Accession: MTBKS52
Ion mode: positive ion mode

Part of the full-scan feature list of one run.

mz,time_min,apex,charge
114.014,12.82,6.1e0,-
639.194,12.82,6.1e0,-
159.969,12.84,6.1e0,-
165.996,12.84,2.1e1,-
101.012,12.84,1.0e1,-
158.000,12.84,9.5e0,-
110.019,12.85,3.0e1,-
430.326,12.85,1.4e1,-
452.391,12.86,1.7e1,-
284.920,12.86,1.2e1,-
474.352,12.87,1.2e1,-
102.034,12.87,6.1e0,-
186.966,12.88,2.7e1,-
338.276,12.89,2.9e1,-
223.989,12.89,2.0e1,-
335.266,12.89,1.5e1,-
111.524,12.90,3.7e1,-
165.990,12.90,1.8e1,-
588.376,12.90,7.1e0,-
319.288,12.91,1.2e1,-
531.267,12.93,1.1e1,-
156.988,12.93,9.2e0,-
567.205,12.93,7.1e0,-
394.363,12.94,1.9e1,-
111.522,12.95,3.6e1,-
138.980,12.95,1.1e1,-
140.997,12.95,2.9e1,-
223.993,12.95,1.7e1,-
186.977,12.96,3.2e1,-
364.332,12.96,1.8e1,-
137.969,12.96,1.2e1,-
385.305,12.97,3.2e1,-
386.298,12.97,1.3e1,-
140.999,12.98,2.8e1,-
570.450,12.98,1.3e1,-
117.957,12.98,1.2e1,-
418.240,12.98,1.1e1,-
101.511,12.98,1.0e1,-
509.301,12.99,3.4e1,-
284.919,12.99,1.2e1,-
130.971,13.00,9.1e0,-
158.968,13.01,3.4e1,-
812.482,13.01,1.2e1,-
101.010,13.01,7.1e0,-
341.276,13.02,1.6e1,-
100.015,13.02,1.1e1,-
457.244,13.03,1.9e1,-
101.074,13.03,1.5e1,-
114.013,13.03,8.3e0,-
108.964,13.03,6.1e0,-
113.966,13.04,2.9e1,-
100.012,13.04,1.7e1,-
491.278,13.04,1.6e1,-
570.459,13.04,1.6e1,-
141.985,13.05,3.3e1,-
141.958,13.05,2.6e1,-
241.889,13.05,1.7e1,-
101.510,13.05,1.1e1,-
149.946,13.05,9.1e0,-
435.259,13.06,4.6e1,-
385.293,13.06,2.1e1,-
418.249,13.06,1.7e1,-
593.106,13.06,9.1e0,-
158.964,13.07,2.8e1,-
363.313,13.07,1.9e1,-
117.959,13.07,9.1e0,-
531.286,13.08,8.2e0,-
149.030,13.09,7.1e0,-
164.002,13.09,6.1e0,-
491.167,13.10,3.1e1,-
571.210,13.10,1.0e1,-
115.969,13.11,2.6e1,-
145.958,13.11,1.5e1,-
869.508,13.11,1.2e1,-
153.971,13.11,7.6e0,-
125.966,13.11,6.1e0,-
245.880,13.12,1.6e1,-
112.976,13.12,1.1e1,-
526.435,13.12,1.9e1,-
531.405,13.14,2.2e1,-
130.966,13.14,8.1e0,-
114.019,13.16,9.1e0,-
429.335,13.17,1.5e1,-
101.510,13.17,1.3e1,-
575.414,13.17,1.3e1,-
491.183,13.17,3.8e1,1
263.245,13.17,3.7e1,-
101.071,13.17,1.4e1,-
435.257,13.19,4.8e1,-
182.966,13.20,2.3e1,-
313.269,13.20,1.3e1,-
269.965,13.20,1.0e1,-
418.244,13.21,1.9e1,-
223.997,13.21,1.8e1,-
117.963,13.21,1.2e1,-
398.315,13.21,8.1e0,-
184.992,13.22,4.6e1,-
965.559,13.22,8.7e0,-
484.282,13.23,2.2e1,-
488.163,13.23,1.0e1,-
542.203,13.23,9.1e0,-
101.007,13.23,8.1e0,-
812.507,13.23,7.1e0,-
102.131,13.23,6.1e0,-
385.307,13.23,1.2e1,-
686.104,13.23,6.1e0,-
338.278,13.25,4.6e1,-
158.967,13.25,3.5e1,-
448.259,13.25,3.4e1,-
487.355,13.25,1.7e1,-
169.985,13.25,7.1e0,-
100.959,13.25,7.1e0,-
270.105,13.26,4.8e1,-
141.993,13.26,1.6e1,-
140.996,13.28,2.8e1,-
918.531,13.28,2.2e1,-
101.509,13.28,9.1e0,-
102.512,13.28,6.1e0,-
290.614,13.28,3.6e1,-
110.021,13.28,3.0e1,-
284.915,13.28,1.1e1,-
512.243,13.28,8.9e0,-
457.228,13.29,1.6e1,-
511.231,13.29,1.5e1,-
1021.465,13.29,1.2e1,-
111.118,13.29,1.0e1,-
592.108,13.29,8.1e0,-
270.101,13.30,4.6e1,-
966.559,13.30,2.7e1,-
536.189,13.30,2.7e1,-
540.202,13.30,2.6e1,-
457.237,13.30,2.0e1,-
154.968,13.30,1.3e1,-
184.986,13.31,4.3e1,-
917.537,13.31,4.3e1,-
491.283,13.31,2.9e1,-
113.017,13.31,2.9e1,-
489.155,13.31,9.1e0,-
973.451,13.32,1.4e1,-
102.129,13.32,8.1e0,-
917.521,13.33,4.1e1,-
541.196,13.33,3.9e1,-
506.252,13.33,2.1e1,-
641.131,13.33,1.3e1,-
436.266,13.33,1.2e1,-
619.443,13.33,6.1e0,-
338.287,13.34,3.7e1,-
540.191,13.34,3.5e1,-
100.012,13.34,1.9e1,-
685.151,13.34,1.1e1,-
141.959,13.35,2.2e1,-
304.984,13.36,2.4e1,-
509.286,13.36,2.0e1,-
435.259,13.37,3.8e1,-
488.165,13.37,7.1e0,-
537.198,13.38,3.3e1,-
291.114,13.38,1.1e1,-
967.528,13.38,9.1e0,-
532.361,13.38,7.1e0,-
270.101,13.39,4.8e1,2
443.339,13.39,1.8e1,-
112.520,13.40,2.5e1,-
113.016,13.40,2.3e1,-
101.073,13.40,1.9e1,-
272.097,13.40,9.1e0,-
256.923,13.41,1.0e1,-
184.989,13.42,5.1e1,-
448.259,13.42,3.7e1,-
290.611,13.42,3.4e1,-
110.018,13.42,1.8e1,-
538.201,13.43,1.5e1,-
290.616,13.44,3.9e1,-
271.608,13.45,6.1e0,-
113.966,13.45,1.9e1,-
111.116,13.45,6.1e0,-
641.126,13.47,1.2e1,-
975.449,13.47,7.6e0,-
141.958,13.48,1.9e1,-
444.345,13.49,6.7e0,-
578.198,13.50,2.0e1,-
186.978,13.50,3.0e1,-
115.965,13.50,2.8e1,-
100.016,13.50,2.1e1,-
114.019,13.50,9.1e0,-
143.962,13.51,3.7e1,-
223.990,13.51,1.9e1,-
165.989,13.51,1.5e1,-
473.272,13.52,2.4e1,-
536.190,13.52,2.0e1,-
639.119,13.52,1.4e1,-
128.956,13.52,1.4e1,-
417.248,13.54,5.2e1,-
290.612,13.54,3.8e1,-
435.249,13.54,2.1e1,-
101.073,13.54,1.5e1,-
142.992,13.55,1.8e1,-
117.958,13.55,9.4e0,-
115.969,13.55,2.0e1,-
101.509,13.55,1.1e1,-
591.099,13.55,6.1e0,-
140.995,13.56,3.8e1,-
378.332,13.56,7.1e0,-
270.100,13.57,5.0e1,-
965.553,13.57,3.0e1,1
167.992,13.57,1.0e1,-
111.123,13.57,7.1e0,-
746.568,13.57,6.1e0,-
291.615,13.58,1.9e1,-
537.198,13.59,2.9e1,-
144.982,13.59,1.3e1,-
113.018,13.60,2.8e1,-
182.968,13.60,2.8e1,-
158.963,13.61,2.6e1,-
113.963,13.61,1.6e1,-
111.522,13.61,4.5e1,-
541.202,13.61,3.7e1,-
141.958,13.61,2.4e1,-
304.975,13.61,1.9e1,-
145.958,13.61,1.8e1,-
290.616,13.62,3.6e1,-
484.294,13.62,2.2e1,-
286.917,13.62,9.1e0,-
466.266,13.63,3.6e1,-
271.098,13.63,2.0e1,-
509.292,13.63,1.8e1,-
128.958,13.63,9.1e0,-
511.736,13.63,9.1e0,-
277.223,13.64,2.2e1,-
538.194,13.64,1.4e1,-
512.241,13.65,9.9e0,-
223.987,13.66,1.7e1,-
117.967,13.66,1.1e1,-
466.420,13.66,1.0e1,-
241.886,13.66,2.0e1,-
608.263,13.66,9.1e0,-
965.550,13.67,2.9e1,-
443.343,13.67,2.0e1,-
435.252,13.67,1.8e1,-
102.127,13.67,8.1e0,-
417.250,13.68,5.3e1,-
304.987,13.68,2.4e1,-
506.283,13.68,1.6e1,-
399.312,13.68,1.2e1,-
286.919,13.68,9.1e0,-
540.205,13.69,2.8e1,-
263.246,13.69,2.4e1,-
147.954,13.69,8.1e0,-
290.609,13.70,3.9e1,-
291.621,13.71,1.8e1,-
795.530,13.71,8.1e0,-
110.965,13.71,7.1e0,-
290.615,13.72,3.6e1,2
137.968,13.72,1.2e1,-
751.534,13.72,9.1e0,-
263.238,13.72,2.5e1,-
258.910,13.72,6.5e0,-
284.922,13.73,1.5e1,-
457.248,13.73,1.4e1,-
377.330,13.73,1.3e1,-
117.959,13.73,8.3e0,-
271.093,13.75,1.8e1,1
100.012,13.75,1.7e1,-
438.392,13.75,1.4e1,-
270.104,13.76,3.9e1,2
524.372,13.76,2.9e1,-
468.410,13.76,1.5e1,-
277.228,13.76,1.2e1,-
570.454,13.76,1.0e1,-
163.995,13.76,6.1e0,-
114.017,13.77,9.1e0,-
429.325,13.77,1.8e1,-
302.984,13.78,2.8e1,-
101.011,13.78,1.0e1,-
101.510,13.79,1.2e1,-
223.992,13.80,2.5e1,-
101.070,13.80,1.7e1,-
482.405,13.80,1.5e1,-
341.278,13.80,1.0e1,-
158.969,13.81,1.9e1,-
466.270,13.81,1.8e1,-
243.888,13.82,4.1e1,-
140.999,13.82,3.6e1,-
142.993,13.82,1.7e1,-
452.408,13.82,1.4e1,-
746.575,13.82,1.3e1,-
435.246,13.82,1.2e1,-
418.259,13.83,1.4e1,-
110.020,13.83,2.2e1,-
138.982,13.83,1.0e1,-
128.951,13.84,7.1e0,-
707.497,13.86,8.1e0,-
144.983,13.87,1.6e1,-
280.267,13.87,1.3e1,-
158.962,13.88,1.7e1,-
100.015,13.88,1.6e1,-
114.019,13.88,1.0e1,-
156.990,13.88,9.1e0,-
274.883,13.88,6.7e0,-
140.994,13.88,3.6e1,-
182.968,13.89,2.9e1,-
113.965,13.89,1.6e1,-
102.507,13.89,6.1e0,-
165.989,13.90,1.6e1,-
167.989,13.91,6.1e0,-
145.960,13.92,2.5e1,-
113.972,13.92,1.2e1,-
313.916,13.94,1.1e1,-
110.018,13.94,2.2e1,-
614.486,13.94,1.2e1,-
144.992,13.94,8.5e0,-
702.549,13.95,1.2e1,-
101.509,13.95,1.1e1,-
182.963,13.96,4.1e1,-
286.916,13.96,1.2e1,-
284.916,13.98,1.7e1,-
154.974,13.99,1.4e1,-
165.988,13.99,1.3e1,-
796.576,13.99,6.1e0,-
158.964,14.00,2.1e1,-
337.275,14.02,3.3e1,-
223.993,14.04,2.7e1,-
145.959,14.04,2.5e1,-
312.267,14.04,2.3e1,-
110.020,14.04,2.1e1,-
538.196,14.04,1.1e1,-
377.325,14.04,9.1e0,-
795.553,14.04,6.1e0,-
417.240,14.05,2.6e1,-
263.238,14.05,1.9e1,-
165.993,14.05,1.2e1,-
182.969,14.05,3.3e1,-
142.990,14.06,2.0e1,-
245.887,14.06,1.5e1,-
101.010,14.06,1.1e1,-
539.693,14.06,8.1e0,-
537.196,14.07,2.3e1,-
506.268,14.07,1.8e1,-
613.224,14.07,1.5e1,-
496.460,14.07,1.0e1,-
421.351,14.08,1.1e1,-
543.194,14.08,9.1e0,-
438.386,14.09,7.5e0,-
154.973,14.09,6.1e0,-
261.230,14.10,2.8e1,-
570.464,14.10,1.7e1,-
137.960,14.10,7.1e0,-
648.645,14.10,6.1e0,-
290.614,14.10,2.6e1,-
536.184,14.10,2.1e1,-
1023.479,14.10,9.1e0,-
312.272,14.11,3.3e1,-
355.278,14.11,1.1e1,-
309.101,14.11,1.1e1,-
185.994,14.11,9.1e0,-
182.965,14.12,3.5e1,-
339.146,14.12,9.4e0,-
483.279,14.13,4.8e1,-
302.983,14.13,2.2e1,-
453.410,14.13,1.1e1,-
286.906,14.13,1.0e1,-
146.981,14.13,6.1e0,-
101.073,14.14,2.8e1,-
245.883,14.14,2.0e1,-
578.190,14.14,1.4e1,-
640.098,14.14,1.0e1,-
575.426,14.14,9.6e0,-
1024.466,14.14,8.1e0,-
100.013,14.16,2.0e1,-
526.448,14.16,1.7e1,-
619.442,14.16,1.0e1,-
101.507,14.16,9.1e0,-
791.636,14.16,8.1e0,-
263.244,14.16,1.5e1,-
685.135,14.16,1.3e1,-
397.378,14.16,9.1e0,-
335.279,14.16,7.7e0,-
927.252,14.16,6.1e0,-
537.203,14.17,2.6e1,-
271.100,14.18,5.2e1,-
243.894,14.18,3.9e1,-
290.613,14.18,3.1e1,-
338.154,14.18,1.8e1,-
641.133,14.18,1.4e1,-
114.019,14.18,1.0e1,-
529.177,14.18,6.1e0,-
511.239,14.19,2.2e1,-
332.147,14.20,9.1e0,-
464.428,14.20,6.2e0,-
186.984,14.21,3.1e1,-
223.995,14.21,1.9e1,-
291.617,14.21,1.8e1,-
312.265,14.21,3.4e1,-
639.130,14.21,2.3e1,-
263.236,14.21,1.2e1,-
101.964,14.21,7.1e0,-
397.383,14.21,6.1e0,-
685.124,14.22,2.0e1,-
536.205,14.22,1.9e1,-
485.301,14.22,1.3e1,-
284.915,14.23,2.4e1,-
